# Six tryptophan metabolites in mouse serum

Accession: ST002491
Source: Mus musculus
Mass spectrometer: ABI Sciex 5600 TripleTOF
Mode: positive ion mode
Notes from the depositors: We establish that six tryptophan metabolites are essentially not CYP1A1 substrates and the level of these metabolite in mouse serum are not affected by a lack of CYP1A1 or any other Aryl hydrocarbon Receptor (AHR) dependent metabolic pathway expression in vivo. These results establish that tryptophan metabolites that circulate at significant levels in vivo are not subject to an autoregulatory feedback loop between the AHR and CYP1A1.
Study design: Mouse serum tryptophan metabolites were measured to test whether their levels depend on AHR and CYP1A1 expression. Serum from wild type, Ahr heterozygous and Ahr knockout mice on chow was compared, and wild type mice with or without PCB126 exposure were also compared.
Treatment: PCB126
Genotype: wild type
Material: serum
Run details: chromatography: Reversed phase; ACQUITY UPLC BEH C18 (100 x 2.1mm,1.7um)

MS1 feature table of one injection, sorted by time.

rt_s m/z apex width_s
625 98.9610 4.1e2 181
625 595.3655 4.0e2 10
625 214.1792 4.0e2 10
625 656.4259 3.9e2 12
625 621.4169 3.5e2 14
625 172.9770 3.3e2 173
625 279.1578 3.1e2 21
625 60.0443 3.0e2 273
625 498.3259 2.9e2 21
625 142.9643 2.9e2 12
625 516.3742 2.8e2 12
625 125.9859 2.1e2 12
625 133.9280 2.1e2 12
625 84.9937 2.0e2 10
630 319.1622 1.4e3 7
632 968.4761 2.1e3 10
632 875.6301 2.1e3 10
632 988.3709 2.1e3 10
632 988.2592 1.7e3 7
632 978.6885 1.6e3 14
632 988.7046 1.6e3 10
632 982.4582 1.3e3 7
632 967.0341 1.3e3 10
632 978.5794 1.2e3 17
632 877.9240 1.2e3 14
632 960.5819 1.0e3 10
632 981.0176 9.7e2 24
632 980.9111 9.6e2 31
632 981.9028 8.9e2 21
632 985.3452 8.9e2 10
632 980.0252 7.3e2 14
632 990.6952 6.6e2 19
632 979.9146 6.3e2 10
632 988.0311 6.1e2 7
632 960.4718 5.7e2 31
634 975.0311 2.0e3 14
634 971.9164 1.7e3 12
634 978.7983 1.5e3 10
634 982.3539 1.3e3 14
634 978.1361 1.1e3 14
634 980.4651 1.1e3 7
634 982.9061 1.0e3 14
634 977.6863 1.0e3 14
634 981.1291 1.0e3 7
634 982.6815 9.4e2 17
634 877.7241 8.3e2 21
634 989.0319 8.1e2 14
634 962.2431 7.1e2 14
634 983.7939 5.9e2 17
634 935.2446 5.5e2 10
637 955.9123 1.9e3 10
637 935.4592 1.2e3 10
637 387.2019 9.9e2 19
637 935.7973 8.2e2 10
637 369.1907 8.1e2 7
637 295.1511 7.4e2 17
637 554.3264 7.1e2 31
637 258.1420 5.5e2 24
639 600.4327 9.3e2 24
639 609.3803 6.4e2 14
639 470.3321 4.0e2 21
639 327.1784 2.9e2 14
644 383.2038 8.3e2 17
646 826.3077 9.3e2 10
646 966.8093 9.3e2 21
646 983.3583 7.5e2 10
646 812.4136 6.7e2 33
646 683.3726 6.0e2 31
646 966.2544 4.5e2 21
649 973.0269 2.0e3 10
649 874.0280 1.9e3 14
649 972.5856 1.9e3 12
649 973.1394 1.8e3 10
649 975.1396 1.7e3 10
649 973.2509 1.7e3 12
649 971.5884 1.7e3 12
649 975.0257 1.7e3 12
649 976.8020 1.3e3 10
649 971.7015 1.2e3 10
649 978.3563 1.0e3 10
649 980.5766 9.7e2 17
649 978.1362 9.1e2 10
649 986.8086 8.6e2 10
649 978.2463 8.4e2 12
649 980.6841 7.8e2 10
649 258.1450 7.5e2 12
649 567.2062 7.3e2 10
649 698.2457 7.2e2 12
649 966.3622 7.0e2 10
649 979.4674 6.3e2 12
649 876.2275 5.8e2 7
649 426.2356 5.2e2 31
649 958.5818 4.6e2 14
651 981.7912 5.6e2 10
651 988.7914 4.6e2 10
651 981.3479 4.1e2 12
651 981.9168 3.3e2 19
656 319.1595 4.4e2 36
658 257.1750 1.0e3 7
658 433.2775 6.3e2 12
658 697.4360 5.9e2 21
658 335.1270 4.8e2 45
658 692.4798 3.7e2 12
658 658.4775 3.5e2 26
658 236.1639 2.8e2 14
658 659.1546 2.8e2 14
658 440.3210 2.7e2 12
658 649.4125 2.6e2 14
658 244.1922 1.8e2 12
658 341.1919 1.6e2 12
658 529.3798 1.6e2 12
661 253.1419 2.0e3 10
661 685.4733 1.5e3 43
661 477.3029 8.8e2 14
661 441.2113 8.2e2 12
661 357.1897 8.2e2 31
661 669.4415 8.1e2 24
661 299.1463 8.1e2 43
661 487.2911 6.5e2 12
661 614.4112 6.5e2 10
661 663.4295 6.4e2 10
661 656.4291 6.3e2 71
661 567.3737 5.4e2 12
661 428.3209 5.2e2 24
661 231.1607 5.0e2 10
661 392.2276 4.8e2 29
661 358.1936 4.5e2 10
661 82.9966 4.2e2 102
661 641.4049 4.2e2 10
661 81.9372 4.2e2 57
661 653.4087 3.9e2 24
661 159.9637 3.6e2 40
661 473.2727 3.2e2 48
661 736.5002 3.2e2 10
661 714.4765 3.2e2 14
661 621.4138 3.1e2 17
661 233.1154 3.1e2 29
661 299.1819 3.1e2 12
661 548.3459 2.9e2 17
661 661.1512 2.7e2 12
661 432.2666 2.7e2 12
661 173.0790 2.6e2 12
661 185.0788 2.5e2 12
661 405.2848 2.1e2 12
661 208.9439 2.0e2 12
661 235.1321 1.7e2 40
661 133.9281 1.7e2 12
663 402.2208 2.0e2 21
663 108.0808 1.6e2 12
665 365.1938 5.5e2 14
668 516.3770 5.4e2 21
668 393.2981 3.2e2 21
668 172.9772 2.8e2 40
668 281.1738 2.8e2 38
668 463.3247 2.3e2 40
668 307.0855 1.9e2 31
668 115.0753 1.7e2 40
670 373.2746 2.1e3 12
670 628.4316 1.0e3 19
670 525.3636 1.0e3 43
670 521.3316 9.3e2 10
670 368.2679 7.5e2 12
670 392.2885 6.6e2 21
670 410.2798 6.0e2 14
670 275.1251 4.8e2 24
670 744.5168 4.6e2 36
670 427.3094 4.5e2 17
670 644.4578 4.3e2 33
670 211.0942 4.1e2 43
670 347.2436 3.8e2 31
670 429.2470 3.8e2 36
670 380.2863 3.8e2 29
670 490.3099 3.8e2 38
670 374.2241 3.8e2 48
670 309.1673 3.7e2 24
670 388.2400 3.7e2 29
670 272.1555 3.6e2 31
670 440.2868 3.6e2 29
670 684.4626 3.5e2 52
670 335.2183 3.4e2 33
670 423.7743 3.3e2 19
670 418.2498 3.2e2 40
670 354.2486 3.2e2 43
670 145.9294 3.1e2 48
670 156.9657 3.0e2 78
670 369.1927 2.9e2 38
670 100.9565 2.9e2 36
670 216.1293 2.4e2 33
670 561.3602 2.3e2 36
670 221.1533 2.2e2 40
670 315.1446 2.2e2 40
670 655.4649 2.0e2 31
670 116.0712 1.8e2 40
670 324.2402 1.7e2 12
672 984.5865 2.0e3 7
672 984.9183 1.7e3 7
672 987.9144 1.6e3 10
672 987.0316 1.5e3 7
672 987.8050 1.5e3 7
672 982.8140 1.2e3 7
672 989.5872 1.2e3 12
672 986.8066 1.1e3 7
672 277.1422 1.0e3 12
672 988.5829 9.9e2 12
672 981.5857 7.4e2 7
672 990.3549 6.9e2 7
672 360.2067 6.6e2 10
672 149.0233 5.0e2 12
672 384.2960 4.5e2 38
672 287.1470 4.5e2 40
672 305.1644 4.3e2 26
672 607.3730 3.9e2 12
672 556.3706 3.9e2 31
672 498.3624 3.7e2 24
672 612.4045 3.5e2 24
672 333.2048 3.2e2 26
672 97.9679 3.2e2 45
672 673.2346 3.1e2 19
672 575.3405 3.1e2 31
672 324.1995 3.0e2 17
672 245.0783 2.9e2 12
672 184.9858 2.8e2 40
672 279.0930 2.8e2 14
672 294.1985 2.6e2 21
672 592.3750 2.6e2 17
675 251.1283 1.8e3 10
675 209.1179 6.4e2 7
675 425.1698 2.6e2 24
675 397.2219 2.1e2 24
675 568.3790 2.0e2 21
677 56.0118 2.0e2 40
677 61.0396 1.9e2 43
680 375.2024 1.5e3 10
680 113.9630 5.7e2 105
680 271.0950 4.9e2 10
680 496.3426 3.5e2 29
680 72.9369 2.7e2 90
680 772.5175 2.5e2 10
680 403.2299 2.4e2 38
680 258.8874 2.4e2 40
680 125.9859 2.2e2 40
680 581.3894 1.8e2 14
680 158.1536 1.7e2 19
682 112.9557 1.3e3 88
682 255.1213 8.4e2 40
682 468.3205 7.5e2 19
682 448.2980 7.3e2 14
682 484.3522 7.1e2 43
682 128.9507 5.5e2 24
682 117.9344 5.1e2 45
682 700.4882 4.4e2 19
682 426.2521 4.4e2 26
682 190.9324 4.2e2 10
682 503.2841 4.0e2 10
682 445.7863 3.9e2 10
682 621.4230 3.8e2 19
682 604.4296 3.8e2 14
682 89.9396 3.7e2 74
682 55.9341 3.6e2 81
682 84.9596 3.4e2 45
682 597.4223 3.4e2 14
682 67.0217 3.0e2 93
682 382.2795 3.0e2 24
682 236.9391 2.9e2 40
682 142.9650 2.8e2 78
682 534.3312 2.6e2 19
682 355.1739 2.4e2 10
682 295.1909 2.1e2 14
682 90.5064 2.0e2 21
682 133.9280 1.9e2 19
682 78.9986 1.8e2 12
684 241.1428 2.9e2 17
684 609.3848 2.7e2 17
684 184.0588 1.6e2 17
687 467.8016 2.4e2 12
689 535.3465 1.9e2 17
689 108.0806 1.8e2 19
689 275.1642 1.6e2 19
689 382.2454 1.6e2 19
689 286.1354 1.6e2 12
689 85.9406 1.3e2 21
691 313.1626 1.0e3 21
691 141.9585 9.3e2 107
691 118.0862 4.0e2 45
691 579.3758 2.8e2 12
691 271.1156 2.6e2 19
691 263.1618 2.5e2 19
691 114.9707 2.3e2 40
691 173.0784 1.9e2 14
691 130.1592 1.5e2 21
691 69.9931 1.5e2 19
694 351.2386 1.2e3 19
694 727.4846 7.6e2 12
694 570.3895 6.6e2 45
694 186.9563 6.5e2 21
694 360.2095 5.2e2 12
694 68.9934 4.5e2 107
694 757.5284 4.1e2 43
694 308.2089 4.0e2 17
694 498.3281 3.3e2 24
694 302.1663 3.2e2 40
694 598.3877 3.2e2 10
694 489.8111 3.1e2 10
694 53.0157 2.8e2 45
694 55.0086 2.7e2 24
694 402.2177 2.5e2 17
694 513.3537 2.4e2 12
694 279.0948 2.4e2 21
694 313.9060 2.3e2 12
694 255.0584 1.9e2 19
694 61.0073 1.7e2 19
694 425.2192 1.5e2 21
699 923.6901 1.5e3 7
703 339.1776 1.4e3 10
703 240.1600 8.4e2 10
703 623.3960 7.5e2 10
703 567.3768 7.0e2 12
703 275.1269 6.8e2 17
703 330.1967 5.4e2 45
703 509.3366 5.1e2 43
703 373.1862 5.1e2 19
703 401.2505 5.1e2 12
703 341.1571 5.1e2 17
703 667.4246 4.8e2 12
703 616.4655 3.9e2 19
703 506.3401 3.9e2 45
703 523.3538 3.0e2 26
703 357.2245 2.6e2 33
703 409.1838 2.4e2 19
706 237.1485 1.5e3 14
706 211.1693 8.5e2 14
706 299.1848 5.4e2 19
706 741.5023 4.5e2 57
706 338.2175 4.3e2 52
706 369.2255 4.1e2 14
706 208.9438 3.6e2 7
708 268.1891 8.2e2 14
708 193.1588 4.4e2 12
710 673.2288 4.9e2 31
713 158.1541 1.3e3 10
713 711.4477 2.8e2 17
715 253.1431 7.2e2 17
715 799.5005 2.9e2 12
715 531.3132 2.4e2 14
718 379.2827 1.5e3 48
718 197.0785 5.4e2 114
718 633.3881 5.3e2 14
718 289.2030 5.1e2 17
718 548.3473 3.8e2 24
718 418.2510 3.8e2 12
718 241.8850 3.8e2 40
718 411.2772 3.4e2 12
718 131.9294 3.2e2 88
718 755.4752 3.1e2 21
718 327.1414 3.0e2 29
718 53.0157 2.9e2 71
718 408.7687 2.5e2 14
718 85.9407 2.3e2 26
718 69.9933 1.7e2 26
720 277.1417 1.8e3 19
720 237.1490 1.7e3 14
720 411.2411 3.0e2 19
720 271.1163 2.7e2 17
720 471.3149 2.5e2 21
720 97.9682 2.2e2 36
720 612.4023 1.8e2 17
720 78.9989 1.4e2 12
722 223.1697 5.4e2 19
725 427.2092 6.1e2 10
725 380.2836 4.2e2 45
725 452.7938 3.5e2 10
725 572.4016 2.8e2 17
725 61.0399 1.8e2 36
727 413.2664 5.8e2 33
727 403.2276 4.9e2 12
727 345.1914 3.5e2 21
727 474.8059 3.1e2 12
727 130.1591 2.1e2 36
729 339.2898 8.7e2 48
729 486.3625 7.6e2 19
729 311.1832 7.6e2 10
729 162.0759 6.6e2 112
729 496.8237 6.6e2 10
729 335.1273 6.4e2 33
729 649.4135 6.3e2 57
729 491.3173 6.1e2 24
729 307.1896 6.1e2 10
729 473.2704 5.7e2 38
729 487.2958 5.6e2 38
729 403.2660 4.7e2 17
729 392.2858 4.6e2 19
729 231.1594 4.4e2 24
729 571.3934 4.3e2 21
729 490.3092 4.2e2 26
729 358.1919 4.2e2 19
729 433.2605 4.1e2 19
729 313.9051 3.8e2 38
729 302.1637 3.6e2 19
729 324.2019 2.7e2 14
732 342.2644 2.1e3 10
